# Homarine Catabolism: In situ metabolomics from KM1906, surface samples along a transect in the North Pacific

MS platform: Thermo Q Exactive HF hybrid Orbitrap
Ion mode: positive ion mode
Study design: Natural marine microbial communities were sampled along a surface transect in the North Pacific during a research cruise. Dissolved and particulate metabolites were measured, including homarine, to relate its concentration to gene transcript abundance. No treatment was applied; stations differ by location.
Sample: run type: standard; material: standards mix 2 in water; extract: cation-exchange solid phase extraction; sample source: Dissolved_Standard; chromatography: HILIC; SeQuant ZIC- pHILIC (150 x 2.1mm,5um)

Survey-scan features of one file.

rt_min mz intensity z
5.81 104.037 3.4e4 -
5.81 376.144 3.0e4 -
5.81 164.022 2.7e4 -
5.81 213.094 2.7e4 -
5.82 85.048 1.1e5 -
5.82 227.291 4.5e4 -
5.82 340.394 3.8e4 -
5.82 438.379 3.4e4 -
5.82 286.238 2.7e4 -
5.84 152.057 4.2e4 -
5.84 158.081 4.1e4 -
5.86 82.066 7.5e4 -
5.86 371.033 5.6e4 -
5.86 131.090 5.5e4 -
5.86 294.207 5.2e4 -
5.86 60.058 4.1e4 -
5.86 130.967 3.6e4 -
5.86 183.010 3.5e4 -
5.86 337.154 3.3e4 -
5.86 432.388 3.3e4 -
5.86 248.164 2.8e4 -
5.86 173.101 2.8e4 -
5.86 151.112 2.5e4 -
5.87 302.065 5.1e4 -
5.87 234.918 2.8e4 -
5.87 420.333 2.5e4 -
5.89 103.059 1.3e5 -
5.89 149.117 2.7e4 -
5.90 113.035 7.8e4 -
5.90 96.056 6.5e4 -
5.90 261.121 5.1e4 -
5.90 216.095 3.9e4 -
5.90 197.129 3.7e4 -
5.90 250.051 3.6e4 -
5.90 158.165 3.2e4 -
5.90 236.114 3.2e4 -
5.90 197.154 2.9e4 -
5.90 536.166 2.8e4 -
5.91 680.481 6.6e4 -
5.91 252.110 6.5e4 -
5.91 120.056 4.6e4 -
5.91 213.087 4.6e4 -
5.91 185.173 4.4e4 -
5.91 153.091 3.7e4 -
5.91 137.057 3.5e4 -
5.91 77.039 3.5e4 -
5.91 138.066 3.1e4 -
5.91 297.243 2.8e4 -
5.91 332.149 2.7e4 -
5.93 231.134 5.4e4 -
5.93 168.066 4.4e4 -
5.93 97.051 2.6e4 -
5.93 394.353 2.6e4 -
5.94 131.163 4.7e4 -
5.94 286.213 3.7e4 -
5.94 332.186 3.5e4 -
5.96 400.993 2.6e4 -
5.96 269.108 2.6e4 -
5.97 391.073 2.6e4 -
5.99 236.074 3.7e4 -
5.99 84.057 3.3e4 -
5.99 284.295 3.2e4 -
5.99 256.166 2.8e4 -
5.99 359.205 2.7e4 -
5.99 188.176 2.5e4 -
5.99 415.212 2.4e4 -
5.99 301.285 2.4e4 -
6.00 228.232 4.0e4 -
6.00 144.138 3.5e4 -
6.00 409.084 2.7e4 -
6.02 199.181 4.6e4 -
6.02 314.147 4.4e4 -
6.02 246.243 2.6e4 -
6.02 218.103 2.5e4 -
6.02 396.916 2.5e4 -
6.04 164.107 2.4e4 -
6.05 268.130 3.0e4 -
6.07 66.035 4.1e4 -
6.07 141.066 3.2e4 -
6.08 217.089 4.1e4 -
6.10 85.029 1.7e5 -
6.10 173.012 3.8e4 -
6.10 138.092 2.7e4 -
6.11 164.136 3.6e4 -
6.11 298.097 2.8e4 -
6.13 163.148 2.6e4 -
6.14 262.105 7.3e4 -
6.14 114.055 4.7e4 -
6.14 60.058 4.1e4 -
6.16 357.968 3.9e4 -
6.16 142.087 2.9e4 -
6.16 262.144 2.8e4 -
6.16 284.087 2.7e4 -
6.16 185.117 2.6e4 -
6.17 216.095 4.0e4 -
6.17 482.406 2.9e4 -
6.17 709.516 2.8e4 -
6.17 216.980 2.7e4 -
6.17 359.205 2.5e4 -
6.17 175.148 2.4e4 -
